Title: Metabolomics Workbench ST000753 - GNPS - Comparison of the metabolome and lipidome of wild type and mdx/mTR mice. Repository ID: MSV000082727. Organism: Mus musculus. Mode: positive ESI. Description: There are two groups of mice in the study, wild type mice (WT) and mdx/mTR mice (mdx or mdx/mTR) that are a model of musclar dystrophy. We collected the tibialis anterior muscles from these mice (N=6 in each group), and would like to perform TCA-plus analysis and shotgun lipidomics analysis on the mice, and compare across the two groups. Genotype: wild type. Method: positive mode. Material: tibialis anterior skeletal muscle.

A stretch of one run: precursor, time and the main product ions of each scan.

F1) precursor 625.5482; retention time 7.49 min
m/z: 59.063; 549.548; 520.437; 552.336; 380.285; 548.536; 608.564; 548.479; 353.267; 264.271; 265.271; 567.564; 60.063; 325.232; 608.403; 608.538; 572.624; 551.321
Height: 999; 414; 342; 302; 292; 188; 185; 176; 157; 139; 105; 102; 95; 87; 79; 79; 77; 75

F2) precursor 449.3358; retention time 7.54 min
m/z: 449.340; 59.063
Height: 999; 406

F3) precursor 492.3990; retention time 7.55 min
m/z: 102.129; 492.398; 419.239; 475.310; 475.320; 363.172; 60.083; 474.481; 391.304
Height: 999; 433; 200; 177; 106; 93; 38; 35; 32

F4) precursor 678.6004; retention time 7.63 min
m/z: 59.063; 661.452; 580.526; 495.267; 601.511; 617.443; 643.538; 551.337; 291.228; 661.508; 643.624; 60.083; 661.538; 133.089; 339.302; 60.063; 563.505; 661.478
Height: 999; 323; 191; 143; 140; 107; 97; 89; 89; 86; 85; 82; 80; 75; 61; 60; 57; 55

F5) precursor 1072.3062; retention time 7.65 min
m/z: 1072.307; 371.099; 355.070; 664.457; 1037.274; 445.121; 665.460; 429.093; 503.100; 281.052; 341.017; 663.448; 429.075; 682.479; 577.132; 681.513; 1021.222; 495.276
Height: 999; 116; 110; 92; 92; 86; 65; 54; 42; 30; 27; 26; 20; 18; 17; 16; 15; 13

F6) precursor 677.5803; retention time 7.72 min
m/z: 677.580; 59.063; 579.542; 380.289; 379.291; 600.485; 579.518; 675.406; 660.529
Height: 999; 143; 28; 21; 10; 10; 10; 8; 6

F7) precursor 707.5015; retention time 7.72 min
m/z: 566.558; 184.073; 565.557; 317.127; 429.253; 313.270; 394.299; 59.064; 89.069; 88.113; 566.528; 314.267; 185.082; 316.282; 315.281; 705.257; 705.309; 705.358
Height: 999; 449; 136; 106; 74; 68; 66; 53; 50; 47; 34; 34; 32; 25; 25; 25; 25; 25

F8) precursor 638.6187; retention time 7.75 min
m/z: 603.524; 621.537; 620.593; 621.309; 314.276; 283.262; 311.294; 365.291; 313.274; 364.290; 339.281; 338.277; 264.270; 340.287; 315.276; 341.294; 290.256; 337.283
Height: 999; 309; 165; 145; 145; 134; 120; 115; 105; 84; 69; 65; 60; 57; 51; 48; 46; 45

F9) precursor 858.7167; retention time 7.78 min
m/z: 799.522; 675.533; 800.609; 800.643; 184.071; 673.598; 798.534; 673.504; 806.534; 674.521; 835.662; 653.568; 814.677; 603.529; 771.489; 603.562; 673.631
Height: 999; 792; 356; 271; 148; 108; 94; 92; 83; 76; 75; 74; 74; 71; 63; 48; 48

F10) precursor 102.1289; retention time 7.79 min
m/z: 102.128; 60.047; 60.083; 74.098; 61.067; 84.079; 58.067; 57.072
Height: 999; 736; 228; 23; 20; 19; 18; 16

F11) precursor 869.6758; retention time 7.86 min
m/z: 869.683; 591.494; 301.141; 809.645; 793.670; 811.674; 631.620
Height: 999; 744; 438; 100; 60; 28; 20

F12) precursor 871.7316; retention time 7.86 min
m/z: 813.680; 871.735; 593.499; 592.496; 301.139; 184.072; 302.143; 591.494; 811.665; 811.640; 686.615; 812.586; 303.144
Height: 999; 315; 188; 166; 109; 108; 77; 72; 52; 36; 30; 29; 27

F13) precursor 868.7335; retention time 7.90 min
m/z: 868.721; 810.598; 792.671; 810.675; 630.617; 184.072; 832.667; 832.647; 683.600; 59.064; 207.989; 792.715; 264.267; 648.626; 612.630; 185.077; 683.637; 630.662
Height: 999; 122; 106; 62; 58; 35; 19; 19; 12; 12; 11; 10; 10; 9; 8; 8; 7; 7

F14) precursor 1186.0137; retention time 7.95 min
m/z: 617.509; 1186.015; 591.495
Height: 999; 557; 329

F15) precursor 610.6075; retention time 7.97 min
m/z: 610.608; 575.513; 326.302; 313.274; 354.335; 337.279; 59.064; 593.566; 593.576; 592.557; 575.561; 561.516; 575.478; 593.503; 372.332; 355.074; 592.615; 339.282
Height: 999; 386; 304; 268; 245; 204; 112; 104; 101; 96; 90; 88; 75; 66; 56; 55; 50; 46

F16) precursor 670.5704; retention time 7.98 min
m/z: 653.550; 635.534; 385.271; 311.235; 342.306; 387.293; 329.249; 269.226; 293.225; 341.311; 652.540; 341.293; 283.240; 209.132; 211.143; 215.178; 294.228; 187.151
Height: 999; 302; 296; 289; 108; 98; 69; 67; 66; 64; 57; 44; 41; 39; 39; 38; 37; 35

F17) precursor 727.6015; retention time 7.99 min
m/z: 727.603; 686.444; 645.531; 59.063; 665.501; 685.445; 327.222; 665.523; 645.501; 668.500; 692.632; 667.468; 642.566; 489.394; 665.463; 337.107; 685.411; 623.501
Height: 999; 386; 97; 93; 57; 51; 36; 35; 25; 23; 19; 19; 18; 16; 14; 13; 9; 9

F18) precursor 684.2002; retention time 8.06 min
m/z: 684.203; 429.089; 341.017; 355.072; 281.049; 221.083; 667.486; 207.033; 267.001; 400.998; 147.064; 324.991; 596.472; 73.048; 666.442; 295.100; 400.964; 223.067
Height: 999; 251; 127; 89; 29; 29; 17; 16; 15; 10; 10; 9; 9; 8; 8; 8; 6; 6

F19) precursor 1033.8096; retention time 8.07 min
m/z: 643.526; 1033.806; 413.268
Height: 999; 491; 287

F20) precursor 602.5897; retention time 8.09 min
m/z: 602.581; 262.253; 567.518; 584.579; 328.292; 314.277; 329.296; 327.292; 315.284; 280.259; 585.538; 313.273; 250.249; 299.253; 264.271; 567.484; 342.313; 340.359
Height: 999; 207; 189; 59; 48; 44; 38; 29; 25; 19; 17; 16; 13; 11; 10; 9; 7; 7

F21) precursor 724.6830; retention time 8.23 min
m/z: 664.456; 724.692; 608.402; 552.337; 59.064; 663.463; 707.502; 496.293; 665.477; 495.262; 552.319; 707.634; 496.259; 551.347; 689.639; 361.275; 609.563; 132.138
Height: 999; 815; 286; 86; 76; 74; 68; 54; 54; 51; 50; 49; 44; 43; 36; 35; 34; 31

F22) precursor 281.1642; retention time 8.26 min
m/z: 151.028; 150.027; 149.023; 281.163; 207.093; 206.090; 205.086; 121.028; 122.033; 123.033; 93.036
Height: 999; 853; 519; 350; 233; 75; 48; 45; 33; 24; 21

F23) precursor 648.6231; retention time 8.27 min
m/z: 648.628; 630.618; 264.268; 630.560; 631.597; 252.268; 284.294; 613.563; 364.286; 282.282; 342.319; 631.563; 612.596; 341.313; 646.549; 630.541; 628.609; 612.627
Height: 999; 676; 210; 65; 48; 46; 41; 40; 37; 24; 23; 19; 19; 17; 16; 15; 15; 15

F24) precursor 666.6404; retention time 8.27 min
m/z: 666.633; 311.296; 369.299; 393.301; 631.562; 648.622; 575.500; 407.314; 561.491; 551.505; 649.556; 341.307; 649.590; 342.310; 617.599; 630.616; 547.474; 421.331
Height: 999; 138; 118; 86; 80; 65; 60; 57; 51; 28; 24; 21; 20; 17; 17; 15; 14; 14

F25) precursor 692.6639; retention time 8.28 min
m/z: 692.668; 414.271; 573.488; 421.331; 413.266; 395.317; 301.138; 302.146; 675.556; 577.516; 59.062; 657.574; 263.240; 675.591; 675.411; 675.670; 184.082; 616.597
Height: 999; 834; 586; 536; 528; 445; 244; 192; 114; 96; 83; 76; 45; 42; 38; 27; 26; 22

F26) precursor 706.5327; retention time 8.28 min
m/z: 706.540; 184.072; 601.504; 59.064; 689.572; 689.718; 407.324; 407.295; 689.641; 647.547; 411.339; 406.305; 629.540; 600.550; 409.323; 408.314
Height: 999; 157; 28; 21; 18; 15; 14; 12; 10; 10; 10; 10; 10; 7; 6; 6

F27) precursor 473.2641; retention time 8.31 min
m/z: 473.265; 413.261; 59.065; 443.330; 378.898
Height: 999; 126; 123; 69; 8

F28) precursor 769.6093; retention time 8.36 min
m/z: 628.536; 495.408; 184.076; 552.505; 710.488; 478.432; 341.304; 342.299; 578.507; 494.416; 59.060
Height: 999; 159; 156; 135; 102; 84; 62; 53; 46; 42; 33

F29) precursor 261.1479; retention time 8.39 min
m/z: 98.975; 159.033; 99.979; 201.058; 160.032; 140.003; 159.993; 200.054
Height: 999; 792; 684; 668; 646; 558; 199; 111

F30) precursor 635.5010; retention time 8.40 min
m/z: 635.500; 617.605; 618.430; 263.254; 262.253; 603.553; 585.555; 291.227; 599.617; 491.260; 291.248; 59.062; 131.071; 633.461; 619.521; 266.265; 571.548
Height: 999; 146; 59; 27; 25; 19; 18; 14; 11; 10; 9; 8; 6; 5; 5; 5; 5
